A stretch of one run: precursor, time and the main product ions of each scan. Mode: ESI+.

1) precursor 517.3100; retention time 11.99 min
499.3976 100
500.2979 41
457.1267 32
459.2619 27
387.3216 26
481.3446 22
498.7150 18
443.3160 17
327.0437 16
429.3349 15
489.4757 13
211.1317 11
471.3651 11
482.3266 10
473.3994 10
311.1593 10
441.4034 9
123.0564 8
440.3369 8
401.2603 8
377.2556 8
433.3409 8

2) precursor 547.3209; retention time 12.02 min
529.5015 100
530.3580 37
528.6287 29
487.1778 21
489.2946 17
417.3327 14
459.2519 10
511.4797 8
485.3951 7
512.3990 7
503.3532 7
458.4142 5
473.3931 5
357.3417 4
470.3917 4
359.1890 4
377.2670 4
261.1818 4
538.4667 4
285.2386 4
303.2475 3
501.4936 3

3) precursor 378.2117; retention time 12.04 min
360.2820 100
361.1801 55
97.0664 49
99.0933 42
113.0081 33
115.1031 32
157.0683 30
111.0670 29
123.1586 24
318.3006 23
343.2746 23
248.1573 22
359.4291 21
141.1367 19
155.0959 14
342.3696 13
125.1423 13
137.1526 12
171.1173 12
320.2426 12
85.0371 11
350.3836 11

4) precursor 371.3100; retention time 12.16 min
259.1364 100
241.1255 32
128.9998 31
147.0262 29
353.2558 21
311.2657 8
111.0349 7
283.2227 7
268.3025 6
177.1537 4
354.1977 4
255.1013 4
133.0114 4
297.0056 3
325.2885 3
335.1749 3
355.1000 3
239.1241 3
123.0321 2
327.2488 2
271.1461 2
209.0677 2

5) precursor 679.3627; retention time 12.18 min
661.5807 100
619.4728 96
648.9053 93
621.4948 90
649.5786 88
549.3016 73
639.2637 70
519.7357 67
477.5577 64
424.3298 57
473.4340 56
485.4607 55
435.1054 55
407.3040 51
465.2812 50
283.0738 50
662.4608 50
491.2477 47
282.2250 44
239.1131 37
563.5186 37
389.3547 37

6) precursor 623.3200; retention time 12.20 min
623.3167 100
434.1577 68
433.1541 46
435.1602 12
147.1170 9
377.0915 8
378.0953 8
244.9977 7
295.1099 4
148.1204 4
321.0287 4
566.2520 3
296.1129 3
189.1641 3
239.0474 2
223.0520 2
510.1903 2

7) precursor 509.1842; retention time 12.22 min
453.1723 100
223.0410 12
279.1317 8
397.0709 5
453.8716 2

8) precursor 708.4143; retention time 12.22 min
621.2648 100
690.4813 62
648.5678 37
691.6021 31
622.5375 21
672.7517 19
405.3175 18
650.5986 17
511.3080 16
550.4633 11
521.5113 11
520.4338 11
589.5240 10
570.4838 10
676.5616 9
478.5505 9
536.5079 9
659.8541 9
577.6203 9
634.6278 8
605.9873 8
411.3637 8

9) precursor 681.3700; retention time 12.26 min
622.4482 100
621.4029 27
500.6541 21
551.3652 17
639.5197 16
663.6028 11
567.2770 10
495.3017 7
581.2732 7
519.5921 7
263.3163 7
625.4692 6
493.4555 6
321.2643 6
435.4009 6
662.6589 5
607.4443 5
593.4808 5
623.5141 5
225.1590 4
465.4664 4
664.5074 4

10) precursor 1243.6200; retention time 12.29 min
622.3827 100
623.3688 73
621.3479 72
509.2393 4
511.2927 3
453.2894 3
433.1497 3
1192.7520 2

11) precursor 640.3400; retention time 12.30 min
623.5221 100
584.2778 23
622.3898 16
434.2431 15
433.2239 10
583.3671 8
283.2308 6
605.2162 5
596.4174 5
580.4224 4
510.3704 4
582.4792 3
440.1851 3
528.2851 3
577.4891 3
384.2945 3
388.2518 3
368.4459 3
410.3125 3
509.4003 3
341.3221 3
576.6938 3

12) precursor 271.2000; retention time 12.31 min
215.1344 100
159.0652 46
253.1624 10
197.1568 4
187.1630 4
213.0988 3
211.2351 3
145.1496 3
235.2803 3
243.2687 2
157.1396 2

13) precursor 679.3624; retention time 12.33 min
662.5684 100
661.5513 52
420.3099 27
619.6335 25
289.2563 21
423.5184 19
234.2417 15
605.5189 15
644.3962 13
601.5163 13
185.1788 12
643.2401 11
239.0290 11
277.1732 11
563.4304 11
651.7775 11
635.5406 10
607.5382 10
181.1513 9
443.1834 9
339.1896 9
349.3746 8

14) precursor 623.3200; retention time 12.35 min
623.3167 100
434.1577 59
433.1539 38
435.1599 11
147.1171 8
244.9975 7
378.0942 6
377.0914 6
295.1095 4
148.1203 3
566.2518 3
296.1127 3
321.0284 3
189.1638 3
223.0517 2
239.0472 2
510.1885 2
190.1675 2
352.1761 2
280.1187 2

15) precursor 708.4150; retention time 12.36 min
621.4438 100
691.4936 99
690.6987 63
647.9602 45
578.3842 35
673.4198 32
613.5685 29
431.8767 28
577.4461 26
677.6049 25
663.7258 21
689.5970 19
448.1741 19
458.2964 17
464.3922 16
283.2806 16
240.2939 15
676.5552 15
483.3593 14
602.3676 14
664.6921 13
623.7301 13

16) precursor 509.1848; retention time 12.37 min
453.1631 100
223.0669 13
279.1510 9
397.1291 4

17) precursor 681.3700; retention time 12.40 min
262.2527 100
263.2561 20
123.0420 11
250.2524 8
280.2641 8
622.3181 7
181.0839 6
223.0934 6
209.0776 6
311.2917 5
184.0731 4
237.1109 4
565.5582 4
265.1378 4
264.2663 4
281.1343 4
286.1425 4
293.1772 4
656.9061 4
308.0764 4
267.1187 4
421.2088 4

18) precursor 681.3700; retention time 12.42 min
500.5404 100
663.3838 94
262.2762 86
551.2939 60
621.4121 57
622.4102 46
501.5545 46
593.3791 39
518.5352 38
623.3060 33
673.1764 30
263.3140 26
437.2118 26
664.5742 23
607.4905 21
493.1766 20
409.3940 19
672.3234 19
519.5139 18
435.2957 17
567.3510 15
645.5886 15

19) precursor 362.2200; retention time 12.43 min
345.2029 100
344.2756 34
99.0026 20
113.0788 16
123.1335 14
97.1231 14
157.1160 14
327.3055 13
115.0974 12
101.0201 12
111.0873 8
326.3846 8
299.2025 8
139.1183 6
232.1428 5
215.1371 4
317.2972 4
343.2690 4
181.1555 4
285.3260 4
109.0896 4
243.2223 4

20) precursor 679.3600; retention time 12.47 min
661.4421 100
662.5151 64
549.3732 50
619.2851 42
621.4450 28
623.1707 19
309.3138 19
393.2437 16
463.1555 15
451.2765 14
533.3862 13
591.4047 13
491.2766 11
405.2227 11
317.2337 11
377.2532 11
321.0769 10
489.2878 10
379.1981 10
435.2666 10
660.5212 10
403.1874 10

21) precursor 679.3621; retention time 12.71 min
661.4193 100
662.4752 54
549.2914 37
619.2643 32
621.2797 21
591.3500 13
605.5102 12
619.9183 9
475.3353 9
477.3401 9
565.3484 8
623.3856 8
451.2705 8
435.3688 8
643.4746 8
377.3071 8
548.3613 8
379.1863 7
433.3213 7
407.3312 7
644.4847 7
635.3558 7

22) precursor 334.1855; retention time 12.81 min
317.1346 100
316.1791 60
101.0877 33
115.0913 28
171.1618 26
97.1264 24
167.1359 22
149.1194 22
99.1131 21
215.2446 20
113.0494 19
157.0909 19
274.2602 18
123.0732 17
125.1585 14
299.2169 12
109.0829 12
204.2306 12
257.1743 10
141.1658 10
131.0695 10
169.1371 9

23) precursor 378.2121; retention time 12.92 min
360.2661 100
361.1727 86
99.0315 59
97.0400 57
156.9695 46
248.0989 42
114.9995 41
111.0087 40
113.0922 33
101.0555 32
342.8774 27
123.0893 26
318.0502 25
142.1403 20
231.0698 20
139.1035 20
141.0883 16
137.0476 15
109.0193 15
359.2118 14
319.2909 13
327.3093 12

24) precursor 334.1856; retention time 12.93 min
317.1263 100
316.1534 99
171.0673 39
97.0331 38
169.0991 34
157.0728 26
113.1259 23
109.0889 23
215.1444 23
99.1148 23
115.1090 21
111.0654 14
149.1660 14
299.1672 13
274.3296 13
167.1574 9
288.2730 9
187.1180 9
139.1711 9
257.2591 9
131.0705 9
141.1702 7

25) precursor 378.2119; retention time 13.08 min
360.3293 100
361.1994 94
99.0611 54
115.0598 46
157.0750 42
97.0907 39
111.1262 36
123.0530 35
318.1178 34
113.0629 30
141.1730 30
101.1186 30
359.3969 26
248.1385 21
137.1383 15
320.2682 15
336.3569 11
171.1439 11
342.3992 10
343.3075 10
332.4021 9
169.1281 9

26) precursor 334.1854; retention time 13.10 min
317.2531 100
316.1759 75
115.1331 30
171.1342 29
157.1236 22
169.0956 21
215.2066 20
99.1259 20
149.1819 20
109.0913 19
298.2568 16
299.2113 15
113.0500 15
111.0780 15
274.2114 12
167.1641 12
288.3412 9
292.2760 8
141.1532 8
258.1733 8
283.1620 8
257.1202 8

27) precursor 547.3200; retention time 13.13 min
529.4955 100
530.3990 58
528.6704 44
417.3437 24
489.1719 19
487.3704 19
459.3609 14
512.3867 12
503.5135 10
471.3452 10
485.4941 9
511.4970 9
501.4333 8
486.6912 8
470.1294 8
435.0944 7
500.1841 7
431.4059 7
473.3432 6
403.3984 6
195.1975 6
309.1451 6

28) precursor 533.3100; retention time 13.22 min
515.2787 100
473.1910 39
524.8004 33
516.2816 28
497.4374 16
445.1544 13
403.1805 12
475.2833 12
489.3784 8
521.9306 6
498.3745 6
343.2123 6
269.0767 6
459.3151 6
181.1286 5
457.3198 5
329.2373 5
211.1234 5
417.4226 5
255.2085 5
333.2764 5
435.4010 5

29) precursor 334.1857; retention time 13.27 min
317.1721 100
316.2025 75
171.1311 33
101.1224 28
97.1335 26
113.1186 25
169.0889 23
99.0327 20
115.1234 18
215.2264 18
157.1672 15
299.2321 13
149.0970 13
111.0764 13
141.1412 12
123.0994 11
271.1772 11
243.2618 10
204.2427 10
167.1088 9
125.1000 8
109.1427 8

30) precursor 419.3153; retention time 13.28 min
275.0920 100
127.0935 78
401.2433 42
293.1412 30
85.1131 23
402.2463 11
363.2530 9
71.0998 8
359.2552 7
261.0922 7
361.2835 6
149.0598 6
383.2749 6
289.1608 5
141.0990 5
331.2637 4
279.1935 4
123.1291 4
307.2452 3
345.1773 3
275.7361 3
375.2567 2

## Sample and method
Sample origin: Homo sapiens
Instrument: LTQ Velos ETD
Clinical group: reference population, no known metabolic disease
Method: LC-MS/MS lipidomics positive mode
Material: blood plasma
Study: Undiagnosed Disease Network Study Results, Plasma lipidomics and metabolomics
